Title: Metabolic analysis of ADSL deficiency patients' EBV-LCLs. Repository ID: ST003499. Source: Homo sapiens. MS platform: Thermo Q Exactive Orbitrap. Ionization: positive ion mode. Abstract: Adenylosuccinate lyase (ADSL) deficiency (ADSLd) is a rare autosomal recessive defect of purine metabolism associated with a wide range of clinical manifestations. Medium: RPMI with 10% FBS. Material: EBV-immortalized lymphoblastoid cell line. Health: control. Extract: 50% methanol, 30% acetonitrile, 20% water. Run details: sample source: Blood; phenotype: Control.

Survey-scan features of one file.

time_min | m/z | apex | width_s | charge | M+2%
1.42 | 717.590 | 3.0e5 | 20 | - | -
1.42 | 865.648 | 3.0e5 | 10 | - | -
1.42 | 350.326 | 2.4e5 | 19 | - | -
1.44 | 676.547 | 7.4e5 | 14 | - | -
1.44 | 209.154 | 6.0e5 | 13 | - | -
1.44 | 272.186 | 5.3e5 | 6 | - | -
1.44 | 424.363 | 4.7e5 | 19 | - | -
1.44 | 119.086 | 4.4e5 | 7 | - | -
1.44 | 729.590 | 3.8e5 | 12 | - | -
1.44 | 693.526 | 3.4e5 | 12 | - | -
1.44 | 650.396 | 3.2e5 | 16 | 2 | -
1.44 | 78.286 | 1.1e5 | 5 | - | -
1.46 | 387.180 | 7.2e5 | 11 | - | -
1.46 | 285.133 | 7.1e5 | 11 | - | -
1.46 | 628.382 | 7.0e5 | 13 | 2 | -
1.46 | 584.356 | 6.1e5 | 15 | 2 | -
1.46 | 267.123 | 5.9e5 | 16 | - | -
1.46 | 562.344 | 5.9e5 | 10 | - | -
1.46 | 702.565 | 5.3e5 | 11 | - | -
1.46 | 380.228 | 4.5e5 | 11 | - | -
1.46 | 672.409 | 4.3e5 | 11 | 2 | -
1.46 | 476.323 | 4.1e5 | 10 | - | -
1.46 | 320.207 | 4.0e5 | 13 | - | -
1.46 | 281.138 | 3.7e5 | 15 | - | -
1.46 | 255.159 | 3.6e5 | 11 | - | -
1.46 | 306.191 | 3.2e5 | 11 | - | -
1.46 | 437.373 | 2.0e5 | 6 | - | -
1.48 | 419.240 | 9.3e5 | 13 | 1 | -
1.48 | 243.183 | 9.0e5 | 13 | - | -
1.48 | 608.385 | 8.2e5 | 11 | 1 | -
1.48 | 318.191 | 6.7e5 | 11 | - | -
1.48 | 334.186 | 6.2e5 | 11 | - | -
1.48 | 274.165 | 5.9e5 | 11 | - | -
1.48 | 518.318 | 5.5e5 | 13 | - | -
1.48 | 288.253 | 4.2e5 | 11 | - | -
1.48 | 288.180 | 3.9e5 | 11 | - | -
1.48 | 407.301 | 3.8e5 | 13 | - | -
1.48 | 267.159 | 3.8e5 | 10 | - | -
1.48 | 272.150 | 3.7e5 | 13 | - | -
1.48 | 300.180 | 3.3e5 | 9 | - | -
1.48 | 364.233 | 3.0e5 | 10 | - | -
1.48 | 328.321 | 3.0e5 | 10 | - | -
1.48 | 121.101 | 3.0e5 | 14 | - | -
1.48 | 696.436 | 2.9e5 | 6 | - | -
1.48 | 358.222 | 2.4e5 | 14 | - | -
1.48 | 449.349 | 2.3e5 | 9 | - | -
1.50 | 316.212 | 6.5e5 | 11 | - | -
1.50 | 482.324 | 6.3e5 | 10 | - | -
1.50 | 366.148 | 5.6e5 | 6 | - | -
1.50 | 652.411 | 5.0e5 | 10 | - | -
1.50 | 446.254 | 4.7e5 | 6 | - | -
1.50 | 260.149 | 3.9e5 | 11 | - | -
1.50 | 438.169 | 3.6e5 | 5 | - | -
1.50 | 438.298 | 3.6e5 | 10 | - | -
1.50 | 332.207 | 3.2e5 | 8 | - | -
1.50 | 360.202 | 2.5e5 | 8 | - | -
1.50 | 427.389 | 2.5e5 | 14 | - | -
1.50 | 137.096 | 2.3e5 | 15 | - | -
1.50 | 125.096 | 2.3e5 | 8 | - | -
1.50 | 87.622 | 2.3e5 | 29 | - | -
1.50 | 225.149 | 2.1e5 | 5 | - | -
1.50 | 244.154 | 2.1e5 | 5 | - | -
1.52 | 123.080 | 7.1e5 | 15 | - | -
1.52 | 207.159 | 6.5e5 | 8 | - | -
1.52 | 325.248 | 6.2e5 | 8 | - | -
1.52 | 540.330 | 5.3e5 | 13 | 2 | -
1.52 | 192.138 | 4.3e5 | 9 | - | -
1.52 | 508.376 | 4.2e5 | 13 | - | -
1.52 | 302.160 | 3.7e5 | 10 | - | -
1.52 | 378.213 | 3.4e5 | 11 | - | -
1.52 | 229.143 | 3.2e5 | 9 | - | -
1.52 | 111.080 | 3.2e5 | 11 | - | -
1.52 | 115.075 | 3.2e5 | 10 | - | -
1.52 | 436.355 | 3.1e5 | 10 | - | -
1.52 | 253.180 | 2.9e5 | 18 | - | -
1.52 | 198.185 | 2.8e5 | 15 | - | -
1.52 | 101.060 | 2.7e5 | 15 | - | -
1.52 | 141.091 | 2.6e5 | 19 | - | -
1.52 | 251.164 | 2.6e5 | 10 | - | -
1.52 | 179.107 | 2.4e5 | 8 | - | -
1.52 | 648.379 | 2.3e5 | 8 | - | -
1.52 | 139.112 | 2.3e5 | 11 | - | -
1.52 | 118.065 | 2.2e5 | 16 | - | -
1.52 | 283.154 | 2.0e5 | 11 | - | -
1.54 | 309.127 | 8.4e5 | 6 | - | -
1.54 | 434.339 | 7.2e5 | 13 | - | -
1.54 | 266.172 | 5.4e5 | 6 | - | -
1.54 | 466.329 | 5.4e5 | 15 | - | -
1.54 | 399.358 | 5.3e5 | 10 | - | -
1.54 | 211.133 | 4.7e5 | 13 | - | -
1.54 | 480.345 | 4.5e5 | 11 | - | -
1.54 | 516.301 | 3.8e5 | 6 | - | -
1.54 | 494.324 | 3.6e5 | 6 | - | -
1.54 | 227.128 | 3.3e5 | 10 | - | -
1.54 | 604.353 | 3.3e5 | 9 | - | -
1.54 | 171.102 | 3.1e5 | 14 | - | -
1.54 | 560.327 | 3.0e5 | 5 | - | -
1.54 | 192.102 | 3.0e5 | 6 | - | -
1.54 | 276.144 | 2.8e5 | 10 | - | -
1.54 | 316.176 | 2.6e5 | 16 | - | -
1.54 | 197.117 | 2.4e5 | 5 | - | -
1.54 | 200.164 | 2.4e5 | 5 | - | -
1.54 | 332.170 | 2.3e5 | 6 | - | -
1.54 | 158.154 | 2.3e5 | 16 | - | -
1.54 | 165.091 | 2.2e5 | 15 | - | -
1.54 | 123.117 | 2.2e5 | 11 | - | -
1.54 | 185.117 | 2.2e5 | 20 | - | -
1.56 | 336.202 | 7.7e5 | 9 | - | -
1.56 | 262.165 | 5.5e5 | 9 | - | -
1.56 | 169.086 | 5.4e5 | 10 | - | -
1.56 | 278.160 | 5.3e5 | 8 | - | -
1.56 | 311.233 | 5.0e5 | 8 | - | -
1.56 | 324.202 | 4.6e5 | 5 | - | -
1.56 | 167.107 | 4.6e5 | 18 | - | -
1.56 | 97.065 | 3.7e5 | 14 | - | -
1.56 | 304.175 | 3.4e5 | 14 | - | -
1.56 | 246.115 | 3.4e5 | 5 | - | -
1.56 | 292.175 | 3.2e5 | 11 | - | -
1.56 | 562.845 | 3.1e5 | 15 | - | -
1.56 | 186.149 | 2.7e5 | 6 | - | -
1.56 | 195.138 | 2.7e5 | 15 | - | -
1.56 | 428.312 | 2.6e5 | 6 | - | -
1.56 | 242.175 | 2.2e5 | 13 | - | -
1.58 | 179.128 | 8.1e5 | 5 | - | -
1.58 | 212.164 | 7.5e5 | 6 | - | -
1.58 | 230.175 | 5.6e5 | 5 | - | -
1.58 | 272.258 | 5.6e5 | 8 | - | -
1.58 | 180.102 | 4.7e5 | 11 | - | -
1.58 | 230.248 | 4.1e5 | 6 | - | -
1.58 | 151.123 | 3.5e5 | 15 | - | -
1.58 | 472.276 | 2.6e5 | 6 | - | -
1.58 | 109.065 | 1.7e5 | 10 | - | -
1.58 | 81.506 | 1.6e5 | 11 | - | -
1.60 | 172.133 | 8.1e5 | 7 | - | -
1.60 | 183.102 | 6.2e5 | 10 | - | -
1.60 | 230.140 | 5.9e5 | 16 | - | -
1.60 | 155.107 | 4.8e5 | 9 | - | -
1.60 | 347.254 | 4.5e5 | 8 | - | -
1.60 | 249.135 | 2.7e5 | 9 | - | -
1.60 | 428.249 | 2.2e5 | 5 | - | -
1.60 | 840.570 | 2.2e5 | 9 | - | -
1.60 | 201.112 | 1.9e5 | 6 | - | -
1.62 | 258.170 | 6.8e5 | 4 | - | -
1.62 | 283.175 | 6.6e5 | 5 | - | -
1.62 | 122.096 | 6.1e5 | 13 | - | -
1.62 | 167.101 | 5.9e5 | 14 | - | -
1.62 | 156.138 | 5.5e5 | 8 | - | -
1.62 | 261.121 | 4.8e5 | 7 | - | -
1.62 | 216.159 | 4.6e5 | 5 | - | -
1.62 | 218.139 | 4.4e5 | 8 | - | -
1.62 | 109.101 | 4.3e5 | 15 | - | -
1.62 | 153.091 | 4.0e5 | 19 | - | -
1.62 | 313.176 | 3.5e5 | 13 | - | -
1.62 | 158.118 | 3.2e5 | 8 | - | -
1.62 | 256.154 | 3.1e5 | 11 | - | -
1.62 | 256.166 | 3.0e5 | 7 | - | -
1.62 | 204.123 | 3.0e5 | 10 | - | -
1.62 | 190.098 | 2.0e5 | 28 | - | -
1.62 | 139.075 | 2.0e5 | 9 | - | -
1.62 | 288.144 | 2.0e5 | 7 | - | -
1.65 | 188.128 | 9.2e5 | 7 | - | -
1.65 | 231.124 | 7.4e5 | 13 | - | -
1.65 | 229.155 | 5.8e5 | 4 | - | -
1.65 | 184.133 | 4.4e5 | 5 | - | -
1.65 | 225.135 | 3.9e5 | 9 | - | -
1.65 | 158.081 | 2.9e5 | 16 | - | -
1.65 | 142.123 | 2.8e5 | 5 | - | -
1.65 | 200.128 | 2.7e5 | 9 | - | -
1.65 | 210.111 | 2.7e5 | 6 | - | -
1.65 | 198.113 | 2.6e5 | 8 | - | -
1.65 | 246.133 | 2.2e5 | 9 | - | -
1.65 | 187.108 | 2.1e5 | 23 | - | -
1.65 | 318.155 | 2.1e5 | 4 | - | -
1.65 | 229.118 | 2.1e5 | 13 | - | -
1.67 | 186.112 | 9.5e5 | 10 | - | -
1.67 | 328.160 | 5.8e5 | 6 | - | -
1.67 | 213.113 | 5.3e5 | 23 | - | -
1.67 | 128.071 | 3.7e5 | 25 | - | -
1.67 | 353.116 | 3.0e5 | 5 | - | -
1.67 | 156.102 | 2.9e5 | 8 | - | -
1.67 | 725.558 | 2.7e5 | 26 | - | -
1.67 | 72.044 | 2.7e5 | 6 | - | -
1.67 | 216.123 | 2.4e5 | 8 | - | -
1.67 | 184.097 | 2.1e5 | 11 | - | -
1.67 | 206.140 | 1.8e5 | 8 | - | -
1.67 | 167.082 | 1.6e5 | 6 | - | -
1.67 | 148.087 | 1.4e5 | 6 | - | -
1.69 | 139.018 | 9.0e5 | 20 | - | -
1.69 | 194.118 | 5.1e5 | 21 | - | -
1.69 | 212.128 | 2.1e5 | 6 | - | -
1.69 | 198.124 | 1.6e5 | 10 | - | -
1.69 | 823.603 | 1.5e5 | 9 | - | -
1.69 | 215.103 | 1.3e5 | 9 | - | -
1.71 | 210.080 | 2.6e5 | 6 | - | -
1.71 | 196.080 | 2.5e5 | 21 | - | -
1.71 | 173.092 | 1.2e5 | 11 | - | -
1.73 | 195.088 | 4.2e5 | 28 | - | -
1.73 | 186.124 | 1.7e5 | 21 | - | -
1.73 | 247.129 | 1.6e5 | 10 | - | -
1.75 | 86.060 | 6.3e5 | 34 | - | -
